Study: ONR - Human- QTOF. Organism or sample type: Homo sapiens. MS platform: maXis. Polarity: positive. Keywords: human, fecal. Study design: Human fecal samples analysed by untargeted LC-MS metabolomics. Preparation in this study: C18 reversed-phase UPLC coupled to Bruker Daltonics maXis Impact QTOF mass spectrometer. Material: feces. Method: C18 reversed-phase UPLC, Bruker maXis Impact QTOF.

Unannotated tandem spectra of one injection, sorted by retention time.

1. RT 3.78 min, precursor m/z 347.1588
83.0503 [0.034]
84.0824 [0.043]
93.0327 [0.070]
111.0788 [0.048]
120.0803 [0.054]
121.1008 [0.045]
125.0613 [0.083]
133.1010 [0.043]
137.0609 [0.080]
148.0697 [0.036]
149.0598 [0.034]
151.0730 [0.059]
153.0562 [0.071]
161.0977 [0.047]
163.1156 [0.036]
181.0490 [0.041]
183.0531 [0.035]
193.0922 [0.041]
204.0638 [0.681]
205.0690 [0.066]
211.0833 [0.038]
219.0266 [0.040]
220.0300 [0.061]
234.1125 [0.039]
245.0549 [0.036]
251.0737 [0.042]
345.1442 [0.056]
347.1567 [1.000]

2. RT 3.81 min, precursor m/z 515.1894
85.0637 [0.026]
103.0381 [0.034]
141.0676 [0.040]
152.0430 [0.022]
176.0454 [0.024]
181.0493 [0.099]
182.0519 [0.027]
225.0849 [0.024]
243.0654 [0.023]
253.0620 [0.024]
267.1577 [0.022]
289.1170 [0.031]
291.1170 [0.056]
309.1564 [0.023]
347.1681 [0.024]
352.0958 [0.026]
353.1194 [0.039]
365.1019 [0.031]
372.1517 [0.022]
393.1102 [0.026]
475.1266 [0.024]
512.2501 [0.029]
512.2884 [0.034]
513.1733 [0.180]
513.2668 [0.055]
515.1909 [1.000]

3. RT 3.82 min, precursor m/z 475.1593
150.0689 [0.067]
181.0537 [0.141]
199.0746 [0.095]
204.0643 [0.062]
211.0737 [0.223]
223.0759 [0.135]
223.1118 [0.107]
225.0840 [0.065]
237.0927 [0.472]
238.0965 [0.095]
239.1075 [0.084]
248.0690 [0.064]
251.1068 [0.158]
251.1369 [0.076]
261.1247 [0.411]
264.1185 [0.064]
279.1371 [1.000]
280.1430 [0.232]
297.1487 [0.328]
365.1621 [0.121]
401.1342 [0.059]
402.1303 [0.060]
445.1501 [0.105]
454.1886 [0.138]
455.1965 [0.088]
460.2979 [0.069]
472.2033 [0.278]
473.2037 [0.197]

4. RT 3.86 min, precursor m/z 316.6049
98.9750 [0.933]
107.0519 [0.164]
110.9761 [0.459]
116.9863 [0.158]
128.9850 [0.211]
131.0850 [0.241]
144.0563 [0.195]
146.9978 [0.155]
149.0605 [0.299]
151.0388 [0.360]
158.9959 [0.202]
159.0823 [0.456]
161.0585 [0.152]
167.0714 [0.716]
170.9971 [0.245]
177.0545 [0.185]
181.0499 [0.295]
187.0756 [0.603]
189.0914 [0.219]
196.0059 [0.336]
211.0762 [0.179]
214.0144 [0.244]
219.1012 [0.307]
225.0065 [0.156]
231.1001 [0.249]
249.1124 [1.000]
250.1171 [0.236]
265.0381 [0.177]

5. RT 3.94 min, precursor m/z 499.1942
139.0391 [0.022]
140.0704 [0.056]
141.0647 [0.019]
148.0786 [0.028]
153.0546 [0.024]
163.1108 [0.021]
167.0783 [0.025]
167.1165 [0.019]
173.0805 [0.020]
177.0557 [0.027]
181.0503 [0.342]
182.0532 [0.039]
199.0668 [0.029]
207.0669 [0.024]
234.1103 [0.019]
245.0786 [0.021]
258.0833 [0.019]
272.0862 [0.019]
283.1248 [0.034]
310.1563 [0.020]
325.0931 [0.031]
343.0986 [0.025]
467.2558 [0.019]
481.2339 [0.031]
496.2390 [0.027]
497.2379 [0.095]
497.2758 [0.114]
499.1937 [1.000]

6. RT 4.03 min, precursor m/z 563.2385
167.0696 [0.040]
171.1032 [0.027]
181.0517 [0.039]
182.0823 [0.030]
191.0662 [0.072]
209.0480 [0.052]
227.0608 [0.083]
245.0695 [0.325]
255.1183 [0.027]
263.0824 [0.248]
264.0851 [0.028]
283.0878 [0.032]
285.1313 [0.145]
286.1367 [0.028]
291.1231 [0.031]
299.1422 [0.041]
301.0963 [0.896]
302.1001 [0.107]
305.1404 [0.118]
319.1063 [1.000]
320.1119 [0.148]
321.1145 [0.043]
331.1637 [0.059]
347.1537 [0.036]
393.1887 [0.057]
561.2059 [0.047]
561.2745 [0.026]
563.2402 [0.125]

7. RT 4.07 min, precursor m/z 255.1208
85.0633 [0.054]
91.0531 [0.070]
95.0907 [0.082]
97.0309 [0.062]
98.9757 [0.286]
99.0422 [0.056]
107.0842 [0.060]
109.0628 [0.060]
109.1007 [0.050]
110.9746 [0.155]
117.0683 [0.055]
133.0989 [0.085]
137.0602 [0.089]
140.9863 [0.108]
151.1181 [0.054]
152.9878 [0.099]
153.1384 [1.000]
154.1421 [0.070]
163.0736 [0.061]
167.1241 [0.102]
170.9951 [0.092]
171.1164 [0.076]
219.0210 [0.110]
233.0503 [0.075]
235.1823 [0.133]
245.0380 [0.052]
253.1926 [0.485]
255.1214 [0.069]

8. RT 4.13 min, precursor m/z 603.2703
181.0499 [0.026]
227.0603 [0.282]
228.0638 [0.029]
233.0767 [0.020]
245.0705 [0.424]
246.0738 [0.042]
263.0814 [0.445]
264.0846 [0.049]
281.0925 [0.021]
415.1651 [1.000]
416.1677 [0.208]
417.1695 [0.045]
433.1759 [0.044]

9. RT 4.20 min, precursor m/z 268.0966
93.0692 [0.102]
98.9756 [0.302]
105.0721 [0.074]
107.0492 [1.000]
107.0857 [0.059]
108.0526 [0.094]
116.9851 [0.062]
121.0647 [0.048]
125.0585 [0.079]
129.0731 [0.056]
131.0854 [0.093]
132.9589 [0.054]
133.0650 [0.073]
133.1020 [0.062]
143.0208 [0.063]
149.0942 [0.075]
158.9969 [0.293]
161.0971 [0.054]
162.9879 [0.056]
165.0717 [0.097]
169.0613 [0.062]
171.1192 [0.066]
177.0132 [0.054]
178.9809 [0.073]
189.0247 [0.122]
207.0329 [0.137]
225.0458 [0.112]
249.1115 [0.071]

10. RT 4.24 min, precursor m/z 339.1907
126.0924 [0.040]
136.0763 [0.346]
137.0782 [0.050]
164.0709 [1.000]
165.0743 [0.096]
182.0821 [0.187]
267.1568 [0.037]
337.1643 [0.048]
337.2014 [0.038]

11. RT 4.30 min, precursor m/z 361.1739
83.0860 [0.055]
107.0830 [0.066]
119.0480 [0.058]
123.0444 [0.071]
128.0709 [0.070]
131.0515 [0.058]
137.0612 [0.100]
137.0961 [0.058]
145.1041 [0.062]
146.0608 [0.058]
147.0444 [0.125]
148.0740 [0.188]
161.0607 [0.053]
165.0892 [0.056]
167.0731 [0.068]
173.1301 [0.061]
181.0496 [0.274]
204.0640 [0.673]
205.0671 [0.105]
267.1550 [0.057]
303.0502 [0.072]
313.0374 [0.141]
327.0515 [0.065]
328.0570 [0.072]
331.0474 [0.539]
332.0487 [0.065]
346.0680 [0.111]
361.1723 [1.000]

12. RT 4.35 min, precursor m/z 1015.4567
181.0494 [0.017]
307.1566 [0.023]
314.0990 [0.029]
466.1560 [0.038]
499.1909 [0.035]
519.1500 [0.821]
520.1519 [0.183]
521.1525 [0.037]
731.3685 [0.030]
758.3331 [0.120]
759.3289 [0.064]
881.3914 [0.026]
883.4155 [0.471]
884.4186 [0.235]
885.4207 [0.070]
886.4287 [0.024]
890.3705 [0.068]
891.3734 [0.036]
1015.4567 [1.000]

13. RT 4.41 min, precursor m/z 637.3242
271.1413 [0.021]
321.1684 [0.022]
323.1453 [0.030]
329.1489 [0.038]
335.1838 [0.021]
343.1657 [0.388]
344.1743 [1.000]
345.1770 [0.253]
351.1796 [0.026]
468.2479 [0.045]
469.2564 [0.172]
470.2598 [0.057]
510.2218 [0.023]
512.2421 [0.116]
513.2440 [0.053]
633.8441 [0.022]
635.3024 [0.021]
635.3488 [0.023]
637.3226 [0.408]

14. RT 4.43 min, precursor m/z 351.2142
93.0696 [0.017]
106.0649 [0.025]
107.0861 [0.020]
119.0837 [0.018]
136.0765 [0.043]
138.0906 [0.052]
148.0757 [0.160]
149.0892 [0.019]
158.1013 [0.021]
164.0703 [0.030]
166.0867 [0.234]
167.0710 [0.042]
178.0887 [0.018]
194.0825 [0.075]
204.0435 [0.023]
231.1486 [0.076]
235.0949 [0.258]
236.0973 [0.022]
251.1232 [0.036]
259.1458 [0.060]
273.1591 [0.054]
277.1060 [0.036]
293.1369 [0.019]
331.1512 [0.018]
333.2041 [0.160]
334.2067 [0.032]
349.1628 [0.205]
351.2141 [1.000]

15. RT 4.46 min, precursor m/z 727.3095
123.0439 [0.036]
151.0396 [0.159]
168.1010 [0.053]
180.1037 [0.080]
181.0499 [0.049]
205.0867 [0.060]
235.0988 [0.047]
285.0825 [0.038]
293.1387 [0.042]
293.1893 [0.086]
303.0886 [1.000]
304.0930 [0.210]
311.0813 [0.057]
333.0651 [0.033]
335.1868 [0.060]
351.1804 [0.062]
351.2192 [0.033]
365.1567 [0.041]
381.1958 [0.041]
383.2069 [0.060]
395.2464 [0.047]
397.1866 [0.036]
397.2168 [0.049]
419.2112 [0.044]
421.2196 [0.049]
537.2989 [0.044]
698.3944 [0.035]
725.2473 [0.034]

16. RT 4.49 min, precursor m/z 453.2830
109.0652 [0.013]
119.0855 [0.012]
125.0611 [0.011]
125.0955 [0.016]
137.0612 [0.013]
140.0689 [0.011]
141.0638 [0.018]
175.1146 [0.010]
251.1280 [0.022]
304.1750 [0.010]
330.1810 [0.012]
393.2234 [0.010]
407.2296 [0.010]
433.1857 [0.011]
433.2572 [0.032]
435.2345 [0.021]
435.2748 [0.039]
436.2795 [0.010]
450.2545 [0.033]
451.2337 [0.378]
451.2687 [0.470]
453.2838 [1.000]

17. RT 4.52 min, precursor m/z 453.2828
140.0694 [0.011]
168.1014 [0.013]
267.1246 [0.009]
295.1515 [0.012]
335.1797 [0.014]
375.1053 [0.012]
377.1392 [0.022]
393.1893 [0.009]
393.2256 [0.013]
433.2198 [0.025]
433.2535 [0.031]
434.2651 [0.011]
435.2384 [0.028]
435.2697 [0.048]
436.2744 [0.014]
450.2487 [0.018]
451.2328 [0.330]
451.2659 [0.434]
453.2836 [1.000]

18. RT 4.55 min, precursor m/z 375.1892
91.0545 [0.033]
93.0696 [0.026]
109.0654 [0.026]
125.0606 [0.032]
126.0921 [0.027]
131.0497 [0.030]
137.0571 [0.032]
147.0826 [0.035]
148.0731 [0.100]
151.0377 [0.049]
151.0770 [0.032]
176.0442 [0.030]
181.0483 [0.035]
204.0638 [0.890]
205.0680 [0.106]
206.0632 [0.029]
215.0643 [0.027]
221.0815 [0.031]
225.0818 [0.028]
227.0727 [0.026]
229.1255 [0.027]
263.1263 [0.034]
329.1534 [0.036]
331.1576 [0.027]
333.0869 [0.032]
359.1223 [0.038]
373.1714 [0.081]
375.1883 [1.000]

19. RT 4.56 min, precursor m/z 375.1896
95.0488 [0.037]
107.0858 [0.032]
109.0640 [0.032]
121.0660 [0.052]
133.1004 [0.034]
135.0789 [0.028]
137.0608 [0.044]
137.0969 [0.034]
143.0844 [0.027]
148.0709 [0.048]
149.0758 [0.030]
151.0380 [0.041]
151.1092 [0.044]
155.1055 [0.032]
164.0745 [0.027]
167.0685 [0.056]
201.1062 [0.025]
204.0637 [0.882]
205.0676 [0.065]
206.0418 [0.044]
238.0424 [0.036]
243.0620 [0.026]
249.1438 [0.027]
263.1288 [0.038]
317.1369 [0.027]
373.1267 [0.035]
373.1740 [0.074]
375.1888 [1.000]

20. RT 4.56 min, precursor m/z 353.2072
126.0911 [0.025]
136.0762 [0.319]
137.0788 [0.030]
164.0710 [1.000]
165.0742 [0.086]
182.0819 [0.155]
351.1798 [0.089]
351.2149 [0.290]

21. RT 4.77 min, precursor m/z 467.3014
113.0965 [0.134]
121.1027 [0.166]
123.1177 [0.130]
141.0660 [0.537]
145.1013 [0.247]
157.1012 [0.272]
159.1182 [0.152]
161.1334 [0.264]
171.1162 [0.211]
173.1331 [0.315]
187.1491 [0.208]
197.1335 [0.156]
199.1492 [0.145]
203.1065 [0.135]
213.1639 [0.137]
233.1543 [0.231]
243.1381 [0.251]
251.1259 [0.193]
257.1534 [0.135]
301.2559 [0.190]
303.1588 [0.139]
313.2178 [0.163]
351.1772 [0.245]
361.2730 [0.206]
371.2592 [0.139]
389.2686 [0.153]
449.2571 [0.189]
465.2495 [1.000]

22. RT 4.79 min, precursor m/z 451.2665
125.0957 [0.038]
161.1323 [0.067]
165.0902 [0.025]
251.1275 [0.028]
255.2103 [0.035]
273.2224 [0.092]
274.2211 [0.029]
309.1333 [0.035]
333.1678 [0.025]
335.1487 [0.044]
335.1823 [0.055]
349.1970 [0.019]
377.1918 [0.029]
384.2965 [0.026]
391.2133 [0.030]
393.1930 [0.031]
393.2228 [0.037]
430.3340 [0.313]
431.2393 [0.029]
431.3363 [0.119]
432.3449 [0.022]
433.2563 [0.056]
434.2598 [0.026]
435.2706 [0.066]
448.3444 [0.039]
449.2509 [0.439]
449.3474 [0.034]
451.2678 [1.000]

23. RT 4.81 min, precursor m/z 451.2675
123.0425 [0.021]
125.0966 [0.049]
151.0756 [0.023]
161.1323 [0.045]
165.0896 [0.022]
171.1009 [0.042]
227.1273 [0.026]
245.1395 [0.038]
251.1274 [0.025]
255.2117 [0.033]
273.2220 [0.064]
293.1358 [0.021]
335.1835 [0.062]
336.1567 [0.020]
351.1795 [0.025]
377.1931 [0.021]
393.1925 [0.021]
393.2250 [0.046]
430.3347 [0.176]
431.2082 [0.031]
431.3372 [0.080]
433.2583 [0.089]
434.2602 [0.027]
435.2746 [0.033]
448.2416 [0.029]
448.3388 [0.035]
449.2516 [0.381]
451.2679 [1.000]

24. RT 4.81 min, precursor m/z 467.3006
123.0787 [0.039]
125.0960 [0.091]
137.0960 [0.038]
141.0675 [0.127]
156.0768 [0.043]
165.0925 [0.041]
171.1086 [0.039]
195.0984 [0.038]
223.1351 [0.039]
225.0757 [0.055]
245.1376 [0.059]
249.1111 [0.051]
251.1260 [0.047]
267.1221 [0.065]
281.1374 [0.058]
307.1495 [0.048]
309.1678 [0.068]
333.1647 [0.039]
345.1462 [1.000]
346.1494 [0.121]
349.1630 [0.057]
351.1801 [0.118]
409.2197 [0.045]
447.2413 [0.070]
449.2547 [0.116]
464.2713 [0.099]
465.2474 [0.707]
465.2803 [0.578]

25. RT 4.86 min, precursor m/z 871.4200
275.1758 [0.041]
305.0703 [0.163]
306.0770 [0.024]
366.2186 [0.035]
410.2077 [0.031]
414.1486 [0.023]
456.1606 [0.033]
468.2493 [0.109]
469.2549 [0.040]
559.2914 [0.067]
560.2961 [0.028]
575.2918 [0.043]
579.2402 [0.066]
580.2503 [0.025]
593.3350 [0.187]
594.3384 [0.073]
595.3444 [0.025]
623.2520 [0.034]
684.3784 [0.336]
685.3828 [0.153]
686.3880 [0.043]
700.3722 [0.100]
701.3764 [0.045]
748.3389 [0.325]
749.3390 [0.176]
750.3454 [0.050]
869.4022 [0.028]
871.4191 [1.000]

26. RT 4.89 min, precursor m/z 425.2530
93.0727 [0.099]
99.0459 [0.061]
111.0769 [0.096]
123.0437 [0.130]
125.0963 [0.098]
147.1161 [0.080]
153.0915 [0.088]
161.0964 [0.063]
165.0916 [0.091]
167.0704 [0.109]
211.0960 [0.074]
213.1117 [0.073]
231.1239 [0.109]
253.1053 [0.136]
265.1437 [0.062]
267.1209 [0.068]
307.1522 [0.104]
309.1283 [0.080]
309.1674 [0.093]
351.2154 [0.760]
352.2173 [0.107]
395.2362 [0.091]
405.1885 [0.066]
422.2360 [0.118]
422.2869 [0.089]
423.2010 [0.360]
423.2372 [1.000]
425.2529 [0.840]

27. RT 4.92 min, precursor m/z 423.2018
107.0891 [0.040]
123.0424 [0.090]
125.0971 [0.087]
145.1005 [0.047]
151.1114 [0.053]
153.0902 [0.042]
157.0862 [0.045]
162.0563 [0.043]
167.0712 [0.055]
179.0775 [0.043]
179.1066 [0.041]
209.0793 [0.208]
210.0795 [0.042]
217.1440 [0.046]
221.0769 [0.040]
223.1304 [0.050]
249.1523 [0.046]
265.1056 [0.044]
293.1331 [0.050]
329.1272 [0.041]
333.2064 [0.054]
351.2150 [0.225]
352.2186 [0.040]
377.1914 [0.053]
403.2042 [0.047]
420.2051 [0.069]
420.2432 [0.179]
421.2201 [1.000]

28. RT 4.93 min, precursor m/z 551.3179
125.0973 [0.057]
126.0931 [0.039]
173.1321 [0.036]
181.0491 [0.049]
221.1198 [0.033]
233.1178 [0.039]
291.1507 [0.039]
298.1687 [0.046]
309.1693 [0.041]
335.1850 [0.061]
349.2010 [0.035]
377.1894 [0.048]
391.2133 [0.038]
409.2226 [0.034]
421.2209 [0.038]
423.2565 [0.037]
435.2429 [0.039]
436.1993 [0.040]
436.2446 [0.033]
489.2337 [0.038]
493.2746 [0.101]
533.3002 [0.078]
535.3279 [0.060]
548.2963 [0.090]
548.3575 [0.057]
549.3068 [0.666]
549.3746 [0.124]
551.3184 [1.000]

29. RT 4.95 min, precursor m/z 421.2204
97.1008 [0.041]
123.0424 [0.101]
123.0805 [0.047]
125.0969 [0.055]
135.0806 [0.039]
151.1139 [0.041]
161.0579 [0.053]
165.0890 [0.043]
167.0693 [0.043]
207.1004 [0.047]
209.0791 [0.061]
213.1125 [0.068]
217.1421 [0.077]
227.1300 [0.047]
265.1051 [0.036]
265.1431 [0.051]
279.1629 [0.034]
307.1552 [0.038]
335.1825 [0.042]
349.1939 [0.041]
351.2196 [0.049]
362.1663 [0.035]
375.2156 [0.035]
403.2061 [0.045]
403.2389 [0.034]
405.2234 [0.034]
419.2406 [1.000]
421.2212 [0.889]

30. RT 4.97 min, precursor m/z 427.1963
81.0714 [0.024]
93.0701 [0.032]
109.0658 [0.021]
121.1011 [0.023]
122.0947 [0.022]
125.0953 [0.045]
149.0966 [0.031]
153.0915 [0.026]
161.0978 [0.022]
193.0924 [0.023]
195.1051 [0.022]
209.0793 [0.076]
210.0806 [0.022]
217.1449 [0.024]
225.1103 [0.075]
231.0574 [0.020]
245.0709 [0.027]
265.1068 [0.055]
285.1324 [0.023]
301.1908 [0.143]
302.1955 [0.030]
351.2162 [0.079]
407.2398 [0.021]
424.2025 [0.026]
424.2413 [0.050]
424.2798 [0.033]
425.2160 [0.615]
427.1960 [1.000]

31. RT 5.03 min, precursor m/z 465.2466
123.0818 [0.048]
167.0710 [0.049]
207.1021 [0.050]
209.1154 [0.054]
225.1100 [0.051]
249.1482 [0.074]
251.1263 [0.301]
265.1042 [0.060]
265.1392 [0.082]
267.1224 [0.060]
293.1380 [0.067]
295.1519 [0.048]
307.1542 [0.072]
309.1662 [0.054]
323.1512 [0.049]
325.1589 [0.061]
349.1599 [0.097]
349.1968 [0.060]
367.2109 [0.090]
391.2090 [0.065]
407.2037 [0.094]
409.2195 [0.057]
447.2394 [0.072]
449.2525 [0.147]
462.2521 [0.120]
463.2345 [0.535]
463.2668 [0.908]
465.2474 [1.000]

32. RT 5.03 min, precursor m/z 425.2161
93.0700 [0.086]
109.0655 [0.079]
111.0807 [0.114]
123.0421 [0.079]
123.0822 [0.086]
125.0955 [0.068]
135.0799 [0.077]
137.0612 [0.072]
139.1120 [0.065]
147.1168 [0.090]
153.0937 [0.073]
159.1170 [0.092]
166.0988 [0.062]
181.0928 [0.065]
207.0976 [0.069]
209.0782 [0.062]
231.0926 [0.065]
307.1519 [0.074]
349.1965 [0.093]
351.2161 [0.456]
352.2180 [0.082]
365.1930 [0.061]
405.2292 [0.118]
422.2231 [0.093]
422.2586 [0.298]
423.2079 [0.612]
423.2375 [1.000]
425.2164 [0.563]

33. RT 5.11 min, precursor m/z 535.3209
123.0410 [0.028]
163.1142 [0.037]
165.0907 [0.050]
167.0701 [0.036]
180.1033 [0.044]
245.1378 [0.036]
251.1249 [0.153]
261.1084 [0.028]
265.1371 [0.028]
319.1880 [0.090]
333.2014 [0.028]
335.1815 [0.030]
361.2014 [0.027]
379.2124 [0.037]
419.2428 [0.160]
420.2484 [0.070]
474.3627 [0.029]
477.2914 [0.039]
515.2656 [0.042]
515.3137 [0.029]
517.2889 [0.045]
519.3277 [0.026]
520.3226 [0.030]
532.2943 [0.031]
532.3322 [0.039]
533.2784 [0.402]
533.3052 [0.506]
535.3210 [1.000]

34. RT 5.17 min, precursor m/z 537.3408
126.0919 [0.018]
140.0670 [0.019]
151.0731 [0.017]
161.0969 [0.019]
167.0714 [0.022]
193.1196 [0.019]
223.0922 [0.017]
225.1155 [0.018]
249.1445 [0.022]
279.1190 [0.022]
281.1380 [0.022]
309.1726 [0.020]
335.1851 [0.026]
337.1674 [0.018]
379.2083 [0.031]
419.2043 [0.022]
419.2404 [0.034]
465.2532 [0.017]
477.2447 [0.033]
517.2810 [0.021]
517.3215 [0.022]
519.3001 [0.030]
520.3219 [0.020]
534.3110 [0.086]
535.1967 [0.024]
535.2963 [0.537]
535.3242 [0.749]
537.3414 [1.000]

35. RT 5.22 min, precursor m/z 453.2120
141.0663 [0.014]
167.0695 [0.014]
209.0789 [0.064]
227.0591 [0.016]
231.0538 [0.015]
235.0944 [0.022]
245.0706 [0.026]
249.0662 [0.017]
251.1266 [0.073]
252.1306 [0.020]
265.1078 [0.021]
265.1390 [0.014]
287.0828 [0.016]
291.1591 [0.042]
293.1384 [0.020]
301.0972 [0.021]
309.1690 [0.105]
310.1713 [0.025]
335.1838 [0.076]
336.1839 [0.015]
337.0613 [0.017]
349.2030 [0.019]
393.2246 [0.028]
433.2584 [0.084]
434.2631 [0.014]
450.2556 [0.038]
451.2683 [0.608]
453.2111 [1.000]

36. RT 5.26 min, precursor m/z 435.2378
109.0991 [0.013]
137.0966 [0.016]
217.1226 [0.014]
235.0959 [0.047]
249.1471 [0.017]
291.1966 [0.037]
293.1373 [0.052]
307.1532 [0.013]
319.1527 [0.197]
320.1575 [0.041]
321.1674 [0.019]
333.1728 [0.027]
335.1825 [0.018]
345.2022 [0.013]
347.2263 [0.031]
361.1653 [0.037]
375.2178 [0.032]
377.1929 [0.031]
391.2139 [0.016]
415.2030 [0.023]
415.2458 [0.019]
417.2623 [0.220]
418.2646 [0.048]
419.2485 [0.027]
432.2443 [0.018]
433.2214 [0.298]
433.2575 [0.359]
435.2390 [1.000]

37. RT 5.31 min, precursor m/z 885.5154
137.0585 [0.030]
267.1253 [0.014]
279.0947 [0.045]
343.1624 [0.034]
353.2322 [0.015]
391.1786 [0.015]
425.2547 [0.023]
426.2498 [0.017]
427.2295 [0.029]
427.2703 [0.023]
435.2435 [0.021]
435.2789 [0.023]
443.1913 [0.025]
461.2271 [0.017]
468.2519 [0.036]
475.2300 [0.015]
481.2468 [0.022]
483.2610 [0.053]
490.2480 [0.015]
491.2707 [0.021]
511.2569 [0.017]
519.2982 [0.015]
635.3434 [0.015]
760.4348 [0.135]
761.4298 [0.064]
762.4427 [0.030]
883.4972 [0.059]
885.5169 [1.000]

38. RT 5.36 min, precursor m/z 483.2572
107.0865 [0.096]
109.0652 [0.079]
123.0426 [0.394]
123.0786 [0.100]
125.0953 [0.206]
133.1017 [0.092]
147.1169 [0.082]
159.1200 [0.108]
161.0966 [0.107]
167.0679 [0.198]
169.0870 [0.120]
173.1345 [0.086]
184.0730 [0.146]
195.1032 [0.089]
203.1044 [0.089]
209.1188 [0.136]
223.1348 [0.098]
245.1400 [0.134]
263.0816 [0.103]
265.1376 [0.088]
267.1179 [0.172]
323.1517 [0.110]
349.1999 [0.078]
365.1989 [0.094]
463.2690 [0.124]
480.2665 [0.254]
481.2746 [1.000]
483.2593 [0.794]

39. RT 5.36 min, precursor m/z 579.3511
151.0761 [0.029]
251.1241 [0.028]
267.1210 [0.023]
275.1289 [0.023]
277.1416 [0.026]
363.2159 [0.027]
379.2152 [0.032]
381.2261 [0.033]
393.2282 [0.025]
405.2316 [0.028]
419.2472 [0.031]
421.2593 [0.044]
437.2489 [0.029]
461.2544 [0.051]
463.2684 [0.121]
465.2465 [0.032]
465.2885 [0.059]
507.3039 [0.028]
521.3099 [0.071]
522.3185 [0.025]
523.3223 [0.040]
559.3300 [0.040]
561.3453 [0.029]
563.3518 [0.031]
576.3306 [0.116]
577.2308 [0.023]
577.3372 [0.713]
579.3522 [1.000]

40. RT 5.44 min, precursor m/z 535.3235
126.0914 [0.025]
191.1057 [0.026]
251.1264 [0.030]
279.1577 [0.031]
293.1355 [0.034]
309.1701 [0.079]
319.1507 [0.032]
333.1674 [0.026]
335.1835 [0.038]
377.1953 [0.038]
379.2121 [0.060]
393.1920 [0.041]
417.2239 [0.028]
419.2413 [0.081]
421.2214 [0.030]
475.2417 [0.027]
475.2697 [0.034]
477.2439 [0.034]
499.1960 [0.029]
515.2905 [0.029]
517.2803 [0.036]
517.3190 [0.063]
518.2838 [0.026]
519.3339 [0.040]
532.2565 [0.032]
532.3009 [0.039]
533.3063 [0.486]
535.3249 [1.000]

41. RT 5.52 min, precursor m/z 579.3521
125.0959 [0.023]
163.1114 [0.024]
191.1056 [0.026]
323.1472 [0.023]
361.2016 [0.026]
363.2164 [0.062]
377.2024 [0.027]
377.2272 [0.025]
379.2055 [0.030]
393.2275 [0.040]
405.2292 [0.036]
423.2014 [0.026]
435.2328 [0.036]
437.2513 [0.080]
461.2611 [0.036]
462.2592 [0.026]
463.2702 [0.093]
465.2882 [0.048]
505.2825 [0.027]
519.2961 [0.057]
521.3090 [0.083]
522.3126 [0.027]
559.3206 [0.032]
561.3463 [0.040]
563.3464 [0.024]
576.3246 [0.113]
577.3375 [0.853]
579.3534 [1.000]

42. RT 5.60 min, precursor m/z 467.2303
109.0633 [0.082]
109.1028 [0.071]
119.0848 [0.075]
123.0407 [0.100]
147.1164 [0.078]
177.0900 [0.079]
195.1003 [0.120]
205.1221 [0.081]
211.0928 [0.114]
225.1096 [0.176]
227.1098 [0.080]
251.1253 [0.086]
265.1421 [0.071]
267.1168 [0.120]
281.1360 [0.107]
291.1652 [0.074]
307.1543 [0.093]
349.1926 [0.083]
351.1709 [0.074]
351.2130 [0.075]
365.1954 [0.073]
405.2281 [0.105]
447.2402 [0.103]
449.2587 [0.102]
464.2705 [0.190]
465.2523 [0.875]
465.2789 [1.000]
467.2273 [0.932]

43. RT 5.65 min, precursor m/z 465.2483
121.0626 [0.046]
125.0616 [0.043]
125.0948 [0.063]
133.1021 [0.045]
137.0952 [0.042]
156.0741 [0.061]
165.0940 [0.055]
167.0714 [0.050]
187.1124 [0.045]
207.1008 [0.054]
209.1136 [0.042]
217.1464 [0.062]
249.1118 [0.384]
249.1465 [0.053]
250.1134 [0.129]
265.1402 [0.048]
267.1602 [0.054]
281.1332 [0.069]
305.1377 [0.197]
321.1685 [0.041]
363.2189 [0.049]
405.2287 [0.059]
447.2599 [0.050]
462.2569 [0.117]
462.2934 [0.069]
462.3395 [0.052]
463.2699 [0.701]
465.2487 [1.000]

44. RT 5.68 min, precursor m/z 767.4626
290.1782 [0.024]
303.1717 [1.000]
304.1758 [0.211]
305.1788 [0.041]
322.2036 [0.045]
330.1733 [0.025]
332.1880 [0.913]
333.1900 [0.201]
334.1978 [0.027]
350.1980 [0.518]
351.2038 [0.131]
423.2003 [0.023]
457.2718 [0.193]
458.2736 [0.068]
475.2831 [0.368]
476.2876 [0.073]
562.3341 [0.027]
563.3385 [0.028]
578.3516 [0.024]
604.3501 [0.029]
622.3530 [0.219]
623.3525 [0.077]
624.3651 [0.062]
747.4263 [0.040]
749.4518 [0.076]
750.4549 [0.042]
764.4468 [0.041]
765.4557 [0.089]

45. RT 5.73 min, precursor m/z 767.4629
126.0920 [0.043]
275.1759 [0.063]
290.1770 [0.055]
303.1727 [1.000]
304.1749 [0.179]
322.2042 [0.068]
332.1867 [0.893]
333.1910 [0.292]
334.1959 [0.041]
348.1824 [0.072]
350.1996 [0.413]
351.1974 [0.094]
353.1046 [0.054]
455.2568 [0.041]
457.2723 [0.137]
475.2866 [0.106]
476.2851 [0.074]
578.3586 [0.045]
579.3674 [0.046]
604.3421 [0.124]
605.3461 [0.064]
622.3538 [0.432]
623.3547 [0.155]
624.3647 [0.135]
747.4343 [0.041]
749.4532 [0.116]
750.4531 [0.080]
765.4472 [0.121]

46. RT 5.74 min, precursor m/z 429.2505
83.0891 [0.682]
95.0856 [0.631]
101.0595 [0.747]
121.0690 [0.636]
121.1035 [0.667]
125.0990 [0.662]
126.0940 [0.565]
133.1013 [0.480]
145.1027 [0.651]
147.1181 [0.475]
153.0925 [0.894]
155.1059 [0.591]
161.1353 [0.495]
163.1135 [0.515]
171.1027 [0.662]
191.1090 [0.505]
199.1512 [0.561]
209.1189 [0.757]
277.1796 [0.611]
295.2284 [0.485]
333.2105 [0.687]
345.2031 [0.480]
371.1814 [0.561]
389.2471 [0.636]
426.2528 [0.742]
427.1727 [0.601]
427.2090 [0.909]
427.2429 [1.000]

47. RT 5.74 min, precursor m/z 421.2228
107.0859 [0.029]
123.0835 [0.043]
125.0982 [0.026]
126.0952 [0.032]
133.1047 [0.030]
135.0807 [0.024]
143.1068 [0.024]
147.0807 [0.025]
168.1046 [0.038]
189.1275 [0.025]
211.0960 [0.076]
223.0997 [0.049]
227.0586 [0.027]
233.1181 [0.092]
234.1530 [0.053]
241.1070 [0.029]
250.1508 [0.025]
319.1555 [0.024]
319.1918 [0.025]
331.1394 [0.026]
361.2355 [0.025]
363.2160 [0.033]
403.2780 [0.052]
418.2247 [0.060]
418.2716 [0.045]
419.2422 [1.000]
419.2762 [0.521]
421.2244 [0.246]

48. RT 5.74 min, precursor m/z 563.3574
125.0970 [0.025]
149.0564 [0.022]
149.0974 [0.020]
153.0903 [0.027]
249.1490 [0.023]
251.1288 [0.038]
265.1432 [0.026]
347.1528 [0.017]
351.1860 [0.018]
363.1836 [0.028]
363.2239 [0.033]
379.2078 [0.022]
403.2479 [0.020]
421.2603 [0.018]
445.2596 [0.022]
446.2607 [0.026]
447.2712 [0.041]
448.2781 [0.023]
449.2943 [0.018]
503.2589 [0.017]
503.3041 [0.029]
505.3147 [0.025]
507.3401 [0.022]
545.3402 [0.028]
547.3547 [0.026]
560.3322 [0.096]
561.3431 [0.535]
563.3572 [1.000]

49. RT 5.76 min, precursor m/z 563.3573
83.0869 [0.022]
123.0431 [0.026]
133.1045 [0.022]
149.0995 [0.022]
155.1105 [0.027]
163.1109 [0.021]
177.0560 [0.030]
189.1132 [0.022]
233.1163 [0.022]
251.1256 [0.082]
265.1407 [0.032]
279.1600 [0.022]
307.1601 [0.022]
349.1989 [0.035]
361.2038 [0.030]
365.2389 [0.031]
379.2107 [0.025]
419.1981 [0.027]
445.2603 [0.025]
447.2747 [0.058]
449.2864 [0.056]
503.3006 [0.027]
505.3149 [0.042]
545.3381 [0.025]
547.3618 [0.023]
560.3333 [0.087]
561.3430 [0.720]
563.3586 [1.000]

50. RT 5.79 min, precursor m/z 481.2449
107.0870 [0.066]
111.0807 [0.099]
121.1013 [0.063]
125.0973 [0.082]
126.0923 [0.093]
133.1010 [0.135]
135.0826 [0.088]
145.1013 [0.073]
151.1143 [0.096]
153.0931 [0.068]
163.0763 [0.075]
165.0905 [0.065]
184.0743 [0.149]
187.1122 [0.067]
193.1221 [0.072]
209.1183 [0.076]
211.0978 [0.127]
231.1756 [0.065]
237.1126 [0.116]
249.1469 [0.094]
265.1437 [0.076]
267.1539 [0.065]
268.1228 [0.085]
461.2527 [0.131]
478.2869 [0.187]
479.2637 [0.637]
479.2959 [0.592]
481.2421 [1.000]

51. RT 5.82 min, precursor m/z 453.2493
121.1016 [0.039]
123.0431 [0.056]
123.1163 [0.040]
125.0977 [0.087]
133.1034 [0.041]
153.0926 [0.048]
163.1137 [0.118]
171.1076 [0.041]
183.1037 [0.049]
209.0792 [0.039]
209.1176 [0.165]
211.0948 [0.051]
227.1297 [0.071]
243.1588 [0.057]
245.1367 [0.059]
249.1455 [0.046]
261.1495 [0.038]
265.1422 [0.094]
267.1216 [0.106]
301.0990 [0.038]
335.1902 [0.036]
351.2158 [0.038]
391.2462 [0.058]
433.2574 [0.091]
450.2530 [0.125]
450.2907 [0.122]
451.2693 [0.990]
453.2483 [1.000]
